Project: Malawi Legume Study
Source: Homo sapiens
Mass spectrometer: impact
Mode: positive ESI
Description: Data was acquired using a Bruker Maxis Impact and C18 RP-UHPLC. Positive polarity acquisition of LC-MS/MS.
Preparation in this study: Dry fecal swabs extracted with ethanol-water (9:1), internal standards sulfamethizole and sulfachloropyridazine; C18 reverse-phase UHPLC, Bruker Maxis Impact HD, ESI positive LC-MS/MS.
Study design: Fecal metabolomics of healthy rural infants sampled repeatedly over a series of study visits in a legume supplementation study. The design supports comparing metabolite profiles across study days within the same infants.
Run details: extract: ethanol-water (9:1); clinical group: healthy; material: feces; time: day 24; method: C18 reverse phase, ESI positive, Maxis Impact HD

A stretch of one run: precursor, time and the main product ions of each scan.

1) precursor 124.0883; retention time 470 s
m/z 115.9640 1.7 | 116.9704 1.5 | 124.0864 100.0

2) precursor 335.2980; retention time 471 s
m/z 80.9500 32.2 | 95.0859 30.0 | 96.0876 26.7 | 109.1057 20.0 | 111.1140 31.1 | 116.0700 23.3 | 123.1201 18.9 | 151.1492 33.3 | 162.8809 25.6 | 175.1502 31.1 | 187.1495 21.1 | 193.1968 34.4 | 195.1392 30.0 | 279.0949 25.6 | 317.3096 57.8 | 319.2918 20.0 | 327.9210 22.2 | 335.2985 100.0

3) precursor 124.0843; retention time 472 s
m/z 84.0481 2.7 | 107.0608 2.3 | 124.0863 100.0

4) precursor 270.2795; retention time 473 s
m/z 116.1055 3.0 | 149.1302 3.4 | 178.9635 3.1 | 195.1407 2.9 | 205.1538 3.4 | 227.2556 3.0 | 247.9088 3.7 | 270.2811 100.0

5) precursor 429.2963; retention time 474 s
m/z 84.0915 7.1 | 90.9762 5.0 | 147.0463 9.1 | 184.1311 3.6 | 201.0707 4.4 | 215.2226 4.8 | 226.9502 8.9 | 240.2245 3.8 | 311.3015 7.5 | 325.3457 6.0 | 327.2270 49.0 | 328.2369 10.5 | 372.8005 5.6 | 380.9045 4.8 | 411.3564 4.2 | 427.2011 5.0 | 427.3087 8.5 | 429.2927 100.0

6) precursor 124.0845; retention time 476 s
m/z 79.0559 1.8 | 83.0581 2.6 | 84.0423 1.5 | 84.0676 2.0 | 124.0861 100.0

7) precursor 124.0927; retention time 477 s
m/z 74.9366 35.4 | 83.0515 33.3 | 84.0431 60.4 | 84.0558 56.3 | 115.9651 72.9 | 116.9711 100.0

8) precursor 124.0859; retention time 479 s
m/z 83.0595 4.4 | 107.0625 1.6 | 124.0866 100.0

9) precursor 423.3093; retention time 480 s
m/z 95.0816 9.9 | 155.0042 6.1 | 163.8833 6.1 | 169.0064 6.1 | 173.0053 6.1 | 191.0061 6.7 | 199.0235 7.3 | 221.1174 8.7 | 227.1832 6.4 | 321.1369 9.3 | 377.2238 7.0 | 378.2210 6.4 | 408.3791 10.2 | 421.1848 7.8 | 421.2258 11.6 | 421.3243 11.6 | 421.6606 9.3 | 423.3045 100.0

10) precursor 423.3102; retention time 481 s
m/z 121.0997 6.8 | 138.1300 7.3 | 148.9916 4.6 | 169.0556 4.5 | 174.9866 4.8 | 184.8692 4.3 | 185.0146 4.5 | 199.0638 4.5 | 273.0973 4.1 | 286.9591 4.6 | 310.3163 4.1 | 313.2679 5.2 | 377.1826 5.9 | 377.2194 7.5 | 382.2240 5.1 | 395.2489 5.7 | 421.2092 9.7 | 423.3082 100.0

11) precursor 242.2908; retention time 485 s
m/z 82.9426 45.7 | 85.1031 85.7 | 122.0732 74.3 | 126.0275 65.7 | 141.0691 54.3 | 166.9807 100.0 | 180.1749 80.0 | 184.8896 62.8 | 197.1698 60.0 | 214.1245 54.3 | 220.8875 71.4 | 228.8887 57.1

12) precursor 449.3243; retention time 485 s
m/z 80.9475 7.9 | 101.0567 5.7 | 126.0193 6.5 | 147.0777 7.6 | 163.1250 5.4 | 187.0096 6.0 | 199.0545 7.3 | 266.9899 6.5 | 286.7542 7.3 | 331.1632 6.0 | 339.2820 6.2 | 362.1801 5.1 | 371.2215 6.5 | 404.7396 5.1 | 429.3255 6.8 | 441.8591 7.9 | 447.0157 7.9 | 449.3208 100.0

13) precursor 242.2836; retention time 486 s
m/z 83.0842 11.0 | 98.9832 8.6 | 107.9709 6.9 | 225.2022 8.2 | 229.0858 7.9 | 242.2871 100.0

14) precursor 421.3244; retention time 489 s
m/z 90.9718 100.0 | 111.1160 60.8 | 153.1253 52.2 | 155.1098 52.2 | 179.0758 58.7 | 191.1822 54.3 | 217.0156 63.0 | 222.9777 56.5 | 226.9535 82.6 | 231.1362 67.4 | 306.2394 93.4 | 311.1179 50.0 | 343.9652 60.8 | 365.3204 56.5 | 381.0650 63.0 | 400.2198 54.3 | 407.2740 56.5 | 419.2847 82.6

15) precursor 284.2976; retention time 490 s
m/z 80.9487 8.9 | 83.0902 11.4 | 109.1044 9.2 | 111.1172 8.3 | 168.0797 10.2 | 169.0959 10.2 | 169.1671 8.3 | 175.1455 7.9 | 216.9241 8.3 | 225.0835 9.8 | 228.8945 7.0 | 237.2129 7.3 | 240.8768 9.8 | 247.2347 9.2 | 261.8976 11.7 | 265.2540 8.3 | 279.8890 8.6 | 284.2964 100.0

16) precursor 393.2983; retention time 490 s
m/z 136.9604 7.8 | 149.0218 7.1 | 151.1481 5.3 | 155.0118 5.6 | 184.8944 5.3 | 189.1032 6.5 | 227.9549 6.8 | 256.9640 6.2 | 264.9625 10.9 | 266.3160 5.6 | 305.2507 9.0 | 331.1969 6.2 | 333.2825 7.5 | 339.6673 8.4 | 391.2018 6.2 | 391.2643 6.5 | 391.3976 5.6 | 393.2967 100.0

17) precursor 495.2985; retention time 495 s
m/z 155.0095 7.1 | 166.0604 3.1 | 168.9923 2.8 | 181.0856 3.7 | 184.0723 10.2 | 205.1068 4.0 | 211.0048 3.1 | 216.0985 3.1 | 226.9857 2.7 | 242.8432 2.7 | 254.0603 4.4 | 316.9272 3.8 | 454.4275 3.0 | 463.8178 4.8 | 482.0561 2.8 | 493.2804 5.7 | 493.5486 3.4 | 495.2970 100.0

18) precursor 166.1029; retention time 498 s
m/z 80.9475 7.2 | 124.0866 100.0 | 125.0723 5.6 | 126.1006 8.1 | 148.0856 8.6

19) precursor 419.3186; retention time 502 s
m/z 80.9469 17.8 | 82.9431 13.6 | 121.1003 5.9 | 141.0655 6.5 | 153.1059 9.9 | 169.0685 9.0 | 169.1015 6.8 | 184.8912 5.6 | 203.9034 5.9 | 249.9785 6.8 | 302.8103 6.5 | 347.7856 8.8 | 365.0874 6.8 | 371.8630 5.9 | 387.3169 6.2 | 399.2778 7.9 | 417.3181 5.9 | 419.3135 100.0

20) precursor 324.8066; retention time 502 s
m/z 83.0880 10.5 | 84.0798 9.0 | 90.9763 11.7 | 180.0494 8.4 | 184.8844 11.7 | 184.9833 6.9 | 207.0799 8.1 | 262.8942 6.9 | 266.2831 9.9 | 271.1697 7.8 | 279.9055 14.1 | 284.1930 8.7 | 284.2608 9.0 | 284.2971 100.0 | 284.8138 7.8 | 285.2994 19.2 | 308.1631 7.2 | 323.2595 7.8

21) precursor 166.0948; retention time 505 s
m/z 80.9508 4.8 | 83.0587 4.6 | 89.0612 5.8 | 123.0786 5.0 | 124.0861 48.2 | 125.0723 7.5 | 148.0873 15.0 | 149.0799 5.0 | 150.0711 8.3 | 166.0977 100.0

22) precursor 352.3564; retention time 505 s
m/z 80.9464 8.0 | 90.9634 8.3 | 101.0774 9.9 | 107.0770 10.3 | 119.0562 10.3 | 184.0723 6.4 | 217.0202 7.4 | 237.1364 7.0 | 264.2665 6.1 | 267.0022 10.3 | 271.2749 6.7 | 281.2998 9.0 | 284.8176 6.7 | 293.1340 6.7 | 350.1549 6.4 | 352.3611 100.0

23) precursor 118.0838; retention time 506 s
m/z 94.9421 5.8 | 118.0860 100.0

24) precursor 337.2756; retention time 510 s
m/z 80.9530 34.8 | 86.0944 33.3 | 88.0777 85.5 | 97.1024 44.9 | 111.1095 37.7 | 146.1378 39.1 | 152.0047 37.7 | 169.0357 100.0 | 171.0089 30.4 | 239.0519 47.8 | 266.1073 30.4 | 276.1443 37.7 | 319.2951 34.8 | 329.2260 44.9 | 332.1420 43.5 | 335.1315 33.3 | 335.2319 30.4 | 335.2992 68.1

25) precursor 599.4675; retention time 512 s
m/z 87.9770 7.8 | 145.0996 7.0 | 156.9492 8.1 | 171.1359 10.6 | 184.8837 7.6 | 195.9678 7.0 | 199.1437 7.0 | 219.1097 9.0 | 252.7148 9.0 | 258.0114 7.3 | 284.8112 9.8 | 286.2470 7.3 | 321.2357 19.0 | 327.2423 7.6 | 331.9474 7.3 | 382.2885 9.2 | 579.4827 9.2 | 599.4636 100.0

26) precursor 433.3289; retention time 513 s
m/z 82.9403 9.0 | 123.9408 7.7 | 150.0262 9.8 | 154.9842 6.1 | 178.9983 6.3 | 181.0529 9.8 | 184.8920 19.3 | 198.9933 5.6 | 202.9003 11.4 | 225.9317 7.9 | 226.9497 14.3 | 268.9992 7.1 | 371.1807 7.1 | 387.0107 6.1 | 416.2559 6.3 | 416.3188 6.9 | 431.3469 6.3 | 433.3339 100.0

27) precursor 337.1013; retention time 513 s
m/z 83.0226 5.4 | 85.0997 4.7 | 125.9748 3.2 | 136.0873 3.5 | 149.1209 3.2 | 153.1483 2.9 | 165.1670 5.7 | 210.2363 3.1 | 225.0234 4.0 | 267.3163 3.2 | 277.1461 3.8 | 296.3313 2.4 | 308.9012 2.8 | 310.9052 3.2 | 337.1047 100.0

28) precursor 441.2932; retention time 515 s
m/z 87.9763 10.2 | 109.1051 11.2 | 139.0755 5.9 | 162.9084 10.7 | 179.1045 5.3 | 180.1159 5.9 | 184.8872 5.6 | 192.9977 6.4 | 223.0989 6.9 | 299.1112 5.3 | 375.8206 6.1 | 400.1633 6.1 | 428.7350 5.3 | 439.2308 10.9 | 439.3060 9.7 | 439.5025 9.2 | 439.5334 8.4 | 441.2952 100.0

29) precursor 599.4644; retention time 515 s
m/z 89.0578 2.9 | 110.8509 3.3 | 158.1228 2.9 | 215.1364 2.5 | 226.9583 3.2 | 261.1708 2.8 | 319.2245 12.8 | 320.2229 3.0 | 321.2390 4.1 | 326.9663 3.2 | 336.9237 3.4 | 341.3062 3.1 | 351.4133 2.6 | 403.7675 2.7 | 548.2026 4.7 | 580.4983 3.9 | 597.8913 6.0 | 599.4653 100.0

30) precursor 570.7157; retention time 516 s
m/z 81.0310 8.4 | 90.9781 8.7 | 101.0710 9.5 | 117.0881 11.0 | 175.1197 13.3 | 184.8848 14.8 | 256.9929 8.7 | 284.8151 14.8 | 331.2213 9.1 | 332.2290 9.5 | 402.7281 8.7 | 414.7777 9.1 | 487.3644 12.2 | 506.3268 9.1 | 520.4522 9.5 | 549.4908 16.4 | 569.1218 14.5 | 570.7145 100.0

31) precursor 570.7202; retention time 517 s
m/z 117.0890 7.0 | 132.0812 8.0 | 175.1321 11.4 | 184.8890 8.3 | 200.8712 7.0 | 216.9294 8.3 | 233.1678 9.0 | 244.1653 9.8 | 261.1450 10.1 | 285.2338 10.3 | 286.8173 7.2 | 331.2177 12.9 | 340.3000 6.7 | 395.3494 7.8 | 505.3411 7.5 | 556.5581 12.4 | 568.5840 9.0 | 570.7133 100.0

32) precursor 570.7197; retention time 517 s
m/z 88.9991 4.1 | 117.0931 5.3 | 152.0668 4.1 | 184.8868 5.0 | 215.1417 5.3 | 233.9063 4.1 | 272.1750 4.5 | 283.3216 5.6 | 301.3061 4.5 | 302.2155 4.4 | 311.2035 4.7 | 331.2254 4.4 | 337.1210 5.0 | 352.7971 5.9 | 421.9579 5.3 | 567.4064 6.1 | 568.5693 11.4 | 570.7205 100.0

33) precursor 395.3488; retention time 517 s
m/z 90.9790 16.1 | 107.9707 8.0 | 121.1000 6.9 | 158.9618 9.5 | 168.0357 9.1 | 198.9579 6.1 | 215.1094 5.6 | 222.1096 6.3 | 227.9262 5.0 | 231.0689 6.1 | 240.9767 5.6 | 282.8171 5.0 | 346.7570 5.0 | 352.7898 5.2 | 354.9895 6.1 | 380.3184 5.9 | 393.2034 5.2 | 395.3470 100.0

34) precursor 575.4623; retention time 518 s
m/z 135.1206 7.8 | 149.1303 5.3 | 161.8424 8.3 | 181.1306 5.0 | 183.1434 5.5 | 242.2807 5.5 | 263.2358 11.0 | 277.2249 5.0 | 279.2394 9.0 | 295.2260 7.6 | 321.2415 9.2 | 381.1707 5.5 | 393.2022 5.5 | 461.2556 7.1 | 482.7612 6.0 | 573.3782 5.7 | 573.4865 13.6 | 575.4622 100.0

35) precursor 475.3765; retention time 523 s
m/z 80.9487 12.9 | 82.9472 8.3 | 137.0471 6.7 | 153.0568 5.8 | 197.0807 6.0 | 226.9463 8.5 | 259.0114 6.7 | 285.8047 5.8 | 303.2311 12.7 | 338.0218 6.2 | 365.1776 6.9 | 366.1676 6.0 | 421.2357 8.1 | 454.3384 6.2 | 472.3299 10.3 | 473.2607 9.1 | 473.3211 7.5 | 475.3771 100.0

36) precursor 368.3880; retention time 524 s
m/z 109.0250 9.0 | 109.1013 7.4 | 137.0584 9.9 | 138.0714 8.3 | 148.9922 6.7 | 162.9075 8.0 | 167.0472 7.7 | 179.1720 8.7 | 184.8873 12.8 | 200.9482 9.0 | 220.9128 8.0 | 252.8664 7.4 | 257.2719 7.0 | 268.3055 7.7 | 278.9255 7.4 | 324.3323 8.3 | 325.3367 7.4 | 368.3884 100.0

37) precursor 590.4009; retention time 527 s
m/z 81.0317 8.1 | 117.0917 12.0 | 168.9878 3.7 | 175.1415 5.5 | 184.8864 8.2 | 215.1413 5.4 | 264.2719 4.1 | 273.1781 3.9 | 301.1595 4.5 | 352.8069 4.5 | 587.4377 4.3 | 587.4811 4.2 | 587.5462 96.0 | 587.8989 4.1 | 588.0871 4.1 | 588.3964 5.7 | 588.5524 42.1 | 590.4022 100.0

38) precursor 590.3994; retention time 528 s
m/z 81.0316 8.8 | 117.0891 3.5 | 157.0971 3.9 | 175.1310 5.4 | 181.0892 3.6 | 237.0041 3.4 | 255.1517 3.4 | 273.1740 5.1 | 352.7947 4.4 | 358.1478 3.8 | 443.2784 4.0 | 563.3770 3.5 | 576.5770 6.5 | 587.4942 15.8 | 587.5490 92.2 | 588.5020 6.0 | 588.5510 49.3 | 590.4051 100.0

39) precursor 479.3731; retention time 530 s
m/z 89.0585 7.6 | 96.0890 5.9 | 101.0661 7.1 | 107.9668 5.7 | 109.1032 11.0 | 123.1033 8.0 | 158.9659 7.8 | 164.1411 5.5 | 187.1463 6.1 | 195.9639 6.7 | 257.2094 7.6 | 279.1612 6.5 | 279.2289 8.6 | 311.1059 9.2 | 349.3153 6.5 | 434.7365 7.1 | 476.3871 8.2 | 479.3717 100.0

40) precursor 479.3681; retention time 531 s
m/z 145.0851 22.2 | 184.8866 32.5 | 195.1402 17.5 | 216.9252 25.4 | 223.1740 20.6 | 236.1373 18.2 | 279.2194 17.5 | 280.2364 23.8 | 284.8064 38.1 | 298.3082 21.4 | 310.3162 16.7 | 329.1234 19.0 | 334.1629 18.2 | 342.7916 18.2 | 387.1912 17.5 | 450.7128 23.8 | 477.2842 29.4 | 479.3686 100.0

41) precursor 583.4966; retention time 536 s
m/z 81.0691 3.1 | 95.0835 3.3 | 123.1162 4.0 | 245.2188 2.8 | 263.2356 4.5 | 285.2424 100.0 | 286.2457 16.5 | 299.1426 3.4 | 337.2276 4.5 | 337.2740 64.8 | 338.2774 15.2 | 547.4687 37.5 | 548.4758 10.9 | 550.4804 3.1 | 565.4708 7.2 | 565.5035 3.9 | 580.4877 9.1 | 581.3765 10.3

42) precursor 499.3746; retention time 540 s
m/z 87.0492 6.3 | 87.9755 6.6 | 162.9011 7.0 | 217.1146 16.4 | 221.1331 6.6 | 226.9526 11.3 | 227.9632 8.2 | 245.1509 42.7 | 284.8245 13.9 | 285.8148 9.2 | 294.9279 6.6 | 295.1190 7.3 | 299.1988 42.0 | 300.1964 9.6 | 327.2214 26.5 | 328.2275 8.9 | 497.2620 9.6 | 499.3706 100.0

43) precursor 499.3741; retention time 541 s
m/z 87.0456 2.3 | 90.9746 1.9 | 101.0710 3.4 | 171.1718 3.3 | 217.1154 8.3 | 226.9532 2.7 | 245.1488 14.5 | 246.1562 2.7 | 284.8146 4.1 | 285.8160 1.9 | 299.1071 2.1 | 299.1943 17.2 | 300.2029 6.4 | 327.2254 11.4 | 328.2270 3.4 | 496.4849 2.0 | 497.3674 1.9 | 499.3732 100.0

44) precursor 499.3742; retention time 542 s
m/z 184.8849 6.0 | 217.1217 10.0 | 218.1174 4.9 | 223.0903 3.0 | 226.9485 3.2 | 245.1380 5.9 | 246.1514 8.7 | 299.1974 33.6 | 300.1996 9.6 | 302.8184 4.8 | 327.2255 14.2 | 328.2424 3.1 | 334.0437 3.5 | 347.1635 3.1 | 496.2034 3.3 | 496.3458 4.2 | 496.8203 3.5 | 499.3737 100.0

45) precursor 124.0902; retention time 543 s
m/z 83.0603 1.4 | 84.0469 0.7 | 107.0591 0.7 | 115.9634 0.6 | 116.9733 2.0 | 124.0863 100.0

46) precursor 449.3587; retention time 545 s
m/z 97.0257 7.8 | 140.0808 9.7 | 158.9599 7.4 | 165.1626 6.5 | 182.8916 8.4 | 184.8953 8.7 | 187.0347 86.7 | 204.9469 7.1 | 209.1237 8.7 | 223.0950 9.7 | 236.1341 8.4 | 290.2948 8.4 | 315.9763 6.5 | 323.9420 9.4 | 346.1624 8.1 | 434.3075 8.7 | 446.2949 8.4 | 449.3550 100.0

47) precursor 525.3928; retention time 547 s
m/z 190.9034 10.4 | 228.0395 5.6 | 238.0968 4.6 | 245.1476 11.3 | 283.0995 5.1 | 302.8250 6.5 | 325.1220 4.8 | 325.2116 32.9 | 326.2128 10.0 | 504.5397 4.8 | 506.7738 5.5 | 511.5092 5.3 | 513.9664 5.1 | 522.4913 9.5 | 522.5920 36.1 | 523.3303 6.9 | 523.5956 22.2 | 525.3856 100.0

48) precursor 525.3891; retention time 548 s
m/z 103.0437 2.4 | 142.9530 2.2 | 190.8994 6.5 | 207.1079 2.6 | 208.9092 4.3 | 228.1423 2.4 | 241.2218 2.1 | 243.1404 2.3 | 245.1518 27.4 | 246.1587 4.8 | 270.3108 2.1 | 307.2440 2.1 | 325.2093 37.8 | 326.2166 11.7 | 327.2364 2.2 | 522.5956 22.9 | 523.6057 7.4 | 525.3892 100.0

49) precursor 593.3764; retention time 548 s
m/z 245.1470 15.0 | 246.1569 12.7 | 309.2443 6.4 | 310.3174 7.4 | 325.1493 5.5 | 325.2100 23.2 | 326.2036 5.3 | 337.2779 5.7 | 525.3882 100.0 | 526.1105 5.8 | 526.3900 39.8 | 527.3940 8.1 | 533.3323 5.7 | 590.4711 5.7 | 591.0775 5.1 | 591.4164 9.2 | 591.4901 49.6 | 593.3769 23.0

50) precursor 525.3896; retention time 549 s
m/z 95.0834 0.9 | 209.9193 1.0 | 245.0975 1.1 | 245.1472 33.6 | 246.1467 1.6 | 266.2070 1.2 | 325.2115 51.1 | 326.2164 7.5 | 327.2148 1.3 | 364.2578 1.1 | 423.2700 1.0 | 467.9553 1.4 | 522.4680 1.0 | 522.5991 5.9 | 522.9019 1.1 | 523.2738 1.5 | 523.5965 5.3 | 525.3895 100.0

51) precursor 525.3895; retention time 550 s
m/z 133.0928 0.9 | 151.0799 0.9 | 245.1486 32.1 | 246.1512 6.2 | 247.1660 1.0 | 271.3214 1.4 | 321.8592 1.0 | 325.1056 1.0 | 325.2114 58.1 | 326.1584 1.2 | 326.2159 13.8 | 326.2640 0.9 | 328.2487 1.1 | 522.6033 7.8 | 523.2617 1.5 | 523.3251 1.3 | 523.5992 4.9 | 525.3889 100.0

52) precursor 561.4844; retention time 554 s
m/z 80.9476 10.2 | 90.9749 16.1 | 151.0115 7.6 | 217.1970 6.7 | 226.9537 7.8 | 281.2421 6.3 | 282.2759 15.0 | 299.3042 8.1 | 310.3085 26.6 | 329.0456 7.9 | 333.2752 6.7 | 354.9764 7.2 | 518.9898 6.0 | 558.4808 7.1 | 559.3832 30.3 | 559.4764 6.9 | 559.5195 16.9 | 561.4901 100.0

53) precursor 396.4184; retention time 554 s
m/z 90.9761 4.4 | 158.9659 8.2 | 160.9765 2.8 | 172.1665 2.5 | 184.8670 2.2 | 226.9535 6.1 | 228.2173 3.4 | 229.0787 2.0 | 256.2675 2.1 | 284.2954 2.4 | 294.9319 2.1 | 324.1237 2.2 | 338.1392 3.4 | 350.8828 2.4 | 352.8008 4.8 | 393.0574 2.4 | 394.2087 2.2 | 396.4209 100.0

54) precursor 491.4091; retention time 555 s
m/z 97.0631 6.2 | 135.0426 6.2 | 155.0415 5.9 | 177.1223 7.3 | 185.1339 6.5 | 187.0368 11.3 | 197.0745 6.5 | 206.1403 8.2 | 218.9195 5.9 | 236.2402 6.2 | 264.2615 10.4 | 341.0572 6.2 | 354.8043 5.9 | 363.1032 6.8 | 419.3255 9.0 | 488.3575 7.3 | 489.3325 23.9 | 491.4096 100.0

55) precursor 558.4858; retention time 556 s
m/z 113.1218 6.2 | 122.1030 6.4 | 151.0091 6.2 | 158.9243 5.7 | 311.2957 14.1 | 326.8431 6.0 | 333.2729 11.2 | 439.3115 6.2 | 486.2519 7.6 | 494.9279 7.4 | 509.3638 5.7 | 543.5070 5.7 | 549.8292 6.7 | 555.3017 11.2 | 555.4410 30.5 | 556.3752 7.2 | 556.4420 36.5 | 558.4903 100.0

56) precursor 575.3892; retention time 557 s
m/z 90.9760 25.9 | 99.0792 1.7 | 117.0903 2.5 | 165.0895 1.8 | 285.2339 2.2 | 307.2307 1.9 | 314.3654 2.3 | 325.2091 1.9 | 507.1299 2.2 | 507.2731 1.7 | 507.3510 9.3 | 507.4019 100.0 | 508.4057 40.8 | 509.4208 5.9 | 510.4010 1.9 | 573.3687 4.1 | 573.4500 4.9 | 573.4930 3.3

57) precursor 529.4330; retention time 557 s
m/z 129.0689 8.6 | 166.1269 12.2 | 177.1150 8.3 | 190.9008 18.2 | 213.9216 7.6 | 243.1749 10.9 | 245.1335 6.6 | 253.2045 7.6 | 263.1613 7.9 | 281.0544 9.2 | 283.2617 5.9 | 292.7549 6.9 | 295.1419 5.6 | 315.9687 6.9 | 323.1413 6.6 | 422.2517 6.3 | 441.3213 7.9 | 529.4266 100.0

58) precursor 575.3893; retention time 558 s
m/z 83.0842 4.0 | 90.9767 7.3 | 95.0815 3.1 | 107.9692 2.6 | 164.1210 2.9 | 382.8210 2.7 | 417.0864 2.7 | 493.3028 2.9 | 507.3088 4.0 | 507.3429 5.2 | 507.4011 100.0 | 508.4099 41.0 | 509.4078 16.8 | 510.4193 3.1 | 515.4834 3.3 | 573.2955 2.8 | 573.3258 3.4 | 573.4818 5.0

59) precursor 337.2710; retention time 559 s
m/z 79.0372 39.8 | 97.1038 25.5 | 109.0987 24.5 | 130.0667 25.5 | 133.1008 25.5 | 146.9659 37.7 | 152.0064 27.5 | 161.1309 22.4 | 167.9601 26.5 | 169.0357 23.5 | 190.0557 43.9 | 195.0986 22.4 | 215.1199 25.5 | 227.2241 24.5 | 312.1310 33.7 | 320.1412 31.6 | 335.2619 35.7 | 337.2698 100.0

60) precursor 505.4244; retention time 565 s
m/z 183.0601 6.6 | 197.0784 5.4 | 213.8544 5.4 | 239.7744 5.4 | 256.1234 6.3 | 269.1342 5.6 | 305.2484 12.9 | 321.8712 7.7 | 347.2161 5.9 | 435.2260 8.2 | 457.2658 8.9 | 484.2122 8.2 | 494.1333 5.6 | 502.3818 5.2 | 503.1476 7.5 | 503.2882 40.4 | 503.3501 8.5 | 505.4181 100.0

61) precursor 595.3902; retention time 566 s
m/z 169.0312 6.0 | 181.1701 6.7 | 245.1459 15.0 | 246.1498 11.0 | 273.1793 7.2 | 295.2730 6.4 | 300.2032 6.4 | 313.2791 17.9 | 327.1860 6.5 | 327.2289 60.0 | 328.2303 12.2 | 527.3404 15.1 | 527.4057 100.0 | 528.4088 47.8 | 529.4091 23.7 | 592.5047 11.7 | 593.3887 9.1 | 595.3923 34.9

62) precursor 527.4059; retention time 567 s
m/z 192.9096 0.9 | 197.0715 0.9 | 245.1497 29.6 | 246.1501 4.0 | 252.2561 1.3 | 273.1367 0.9 | 273.1768 3.4 | 299.1941 5.5 | 300.1991 1.2 | 327.2267 57.3 | 328.1566 0.9 | 328.1955 1.2 | 328.2321 12.0 | 499.7714 0.9 | 507.4973 1.4 | 524.3500 1.2 | 525.3629 1.5 | 527.4059 100.0

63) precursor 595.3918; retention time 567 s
m/z 193.0916 2.6 | 245.1198 3.6 | 245.1488 27.1 | 246.1545 6.9 | 299.1924 4.3 | 313.2727 2.5 | 327.1637 2.6 | 327.2260 47.9 | 328.2327 4.6 | 527.4033 100.0 | 528.4113 39.2 | 529.4138 5.5 | 592.3763 2.8 | 593.3088 4.3 | 593.4008 2.4 | 593.4720 5.2 | 593.5337 3.0 | 595.3951 24.7

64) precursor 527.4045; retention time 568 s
m/z 245.1490 24.7 | 246.1521 3.6 | 250.2504 0.8 | 256.2691 0.7 | 263.1447 0.9 | 273.1799 2.6 | 299.1947 4.0 | 300.1951 0.9 | 327.2260 39.6 | 328.1862 1.0 | 328.2292 8.4 | 329.2319 1.3 | 465.4813 0.8 | 506.5018 1.3 | 507.5004 1.2 | 525.2689 0.9 | 525.3445 1.0 | 527.4054 100.0

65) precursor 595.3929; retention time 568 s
m/z 90.9672 3.0 | 111.0642 2.6 | 164.1471 3.4 | 217.0897 3.0 | 245.1482 22.8 | 273.1772 4.5 | 312.3002 3.1 | 313.2692 3.9 | 327.2269 42.7 | 328.2258 10.6 | 329.2312 4.8 | 507.4110 2.7 | 517.3621 2.7 | 527.2345 4.3 | 527.4059 100.0 | 528.4059 41.0 | 529.4189 2.8 | 595.3907 24.1

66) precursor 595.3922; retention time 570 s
m/z 149.0597 3.4 | 167.1411 3.6 | 184.2389 3.1 | 245.1467 20.9 | 246.1452 3.9 | 247.1373 3.1 | 273.1762 2.9 | 283.2605 3.9 | 299.1935 3.7 | 311.2890 3.7 | 327.2260 41.5 | 328.2322 10.9 | 444.7861 3.2 | 527.1310 2.8 | 527.4047 100.0 | 528.4092 44.6 | 529.4070 13.1 | 595.3900 24.1

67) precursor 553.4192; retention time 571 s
m/z 263.2410 2.0 | 271.1615 11.3 | 296.3232 3.2 | 298.3429 10.0 | 299.1973 6.9 | 299.3521 2.5 | 327.2276 16.8 | 328.2207 2.2 | 364.9825 2.3 | 517.1790 1.8 | 548.6145 1.9 | 550.2731 1.8 | 550.5457 3.9 | 550.6284 100.0 | 551.4604 3.0 | 551.6339 45.1 | 551.7168 2.2 | 553.4213 43.0

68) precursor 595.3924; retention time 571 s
m/z 101.0734 2.9 | 193.0911 3.1 | 237.1148 3.0 | 245.1475 18.8 | 246.1524 5.9 | 268.1329 3.3 | 273.1769 3.6 | 299.1986 6.7 | 310.3253 2.9 | 327.2267 37.8 | 328.2294 6.8 | 521.2526 3.0 | 527.4045 100.0 | 528.4048 24.2 | 529.4012 8.4 | 593.3897 5.9 | 593.4941 3.9 | 595.3932 17.7

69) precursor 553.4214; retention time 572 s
m/z 181.1711 1.5 | 226.9489 1.3 | 271.1655 3.2 | 273.1807 1.2 | 296.3290 2.4 | 298.3479 7.3 | 299.1900 4.6 | 299.3516 2.4 | 325.2117 4.9 | 327.2258 8.0 | 328.2467 1.9 | 507.3018 1.3 | 512.7991 1.4 | 548.9077 1.4 | 550.6286 100.0 | 551.3947 1.7 | 551.6327 39.6 | 553.4233 13.9

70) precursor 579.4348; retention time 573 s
m/z 95.0881 2.9 | 173.1343 3.3 | 284.2662 3.7 | 298.2707 3.6 | 299.1956 74.0 | 300.1981 13.4 | 318.1865 3.7 | 319.2365 2.8 | 325.2115 38.0 | 326.2090 10.0 | 372.2215 2.8 | 545.1157 2.8 | 557.3149 2.8 | 575.3980 2.7 | 576.3755 4.1 | 577.3842 4.6 | 577.4989 4.9 | 579.4362 100.0

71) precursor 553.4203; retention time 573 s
m/z 226.9421 3.3 | 271.1616 4.7 | 272.1636 2.3 | 273.1786 10.7 | 274.1845 3.8 | 281.2552 2.1 | 282.2591 2.6 | 298.3458 4.3 | 299.3547 4.4 | 325.2108 7.8 | 327.2278 6.4 | 345.9966 2.1 | 550.5544 5.2 | 550.6282 100.0 | 551.3527 2.2 | 551.4243 2.1 | 551.6297 51.2 | 553.4221 32.4

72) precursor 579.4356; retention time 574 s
m/z 140.0652 1.4 | 153.0283 1.7 | 157.1367 2.3 | 237.1643 1.5 | 281.6919 1.6 | 299.1964 43.1 | 300.1973 10.8 | 300.2303 1.4 | 325.2114 46.8 | 326.2166 7.4 | 326.3704 2.6 | 327.2170 1.6 | 478.9633 1.4 | 576.4244 1.7 | 577.3970 1.7 | 577.4758 3.6 | 577.5209 5.9 | 579.4369 100.0

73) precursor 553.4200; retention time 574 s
m/z 97.1018 3.5 | 121.1039 3.4 | 184.8895 2.9 | 255.2406 3.8 | 263.2320 2.6 | 271.1599 4.3 | 272.1764 3.3 | 273.1805 15.8 | 274.1799 2.7 | 298.3492 7.9 | 299.3498 3.0 | 325.2116 26.5 | 326.2094 8.7 | 327.2276 5.7 | 550.5406 3.9 | 550.6304 100.0 | 551.6332 61.3 | 553.4185 73.7

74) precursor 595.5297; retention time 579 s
m/z 80.9451 18.1 | 82.9436 8.7 | 83.0866 10.2 | 85.0979 15.6 | 135.1141 13.6 | 151.1497 6.5 | 215.1290 10.6 | 313.2734 86.2 | 314.2741 16.3 | 339.1676 9.1 | 339.2876 34.8 | 340.2937 14.6 | 577.5142 41.7 | 578.4894 13.0 | 592.1241 8.3 | 593.3246 8.5 | 593.5206 21.9 | 595.5248 100.0
